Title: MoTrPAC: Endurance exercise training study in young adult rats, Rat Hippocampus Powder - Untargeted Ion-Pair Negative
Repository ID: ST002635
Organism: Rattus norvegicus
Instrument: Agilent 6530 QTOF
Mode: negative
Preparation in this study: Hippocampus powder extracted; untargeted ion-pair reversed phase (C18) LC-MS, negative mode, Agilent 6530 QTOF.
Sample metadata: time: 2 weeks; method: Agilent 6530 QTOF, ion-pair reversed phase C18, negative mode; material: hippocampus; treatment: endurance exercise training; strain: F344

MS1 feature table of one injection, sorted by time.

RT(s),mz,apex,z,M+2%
550,391.020,1.5e3,-,-
551,397.037,2.5e3,-,-
551,507.086,1.5e3,-,-
551,300.992,1.3e3,-,-
551,1170.202,1.3e3,1,-
552,117.020,3.7e3,-,-
552,564.064,1.7e3,-,-
553,844.162,4.7e3,1,-
553,866.145,2.3e3,1,-
554,304.061,4.2e3,-,-
554,557.092,2.3e3,-,-
554,1055.197,2.2e3,1,109
554,1077.177,1.2e3,-,-
554,1033.217,1.2e3,1,-
555,768.128,2.0e3,-,-
555,818.330,1.6e3,-,-
555,621.289,1.3e3,-,-
556,824.177,3.8e3,-,-
556,868.141,3.2e3,1,-
556,236.024,2.4e3,-,-
556,601.307,2.1e3,-,-
556,931.136,1.8e3,1,-
556,754.372,1.7e3,-,-
556,404.150,1.6e3,1,-
556,558.063,1.6e3,-,-
556,1035.211,1.4e3,-,-
557,720.099,3.1e3,1,-
557,960.202,2.4e3,1,-
557,783.095,2.2e3,1,-
557,795.422,2.0e3,1,-
557,982.185,1.8e3,-,-
557,714.085,1.5e3,-,-
557,415.114,1.5e3,-,-
557,799.401,1.4e3,-,-
557,842.425,1.2e3,-,-
558,837.087,4.2e3,-,-
558,711.031,3.6e3,-,-
558,815.106,3.0e3,-,-
558,717.126,2.0e3,-,-
558,805.075,1.9e3,-,-
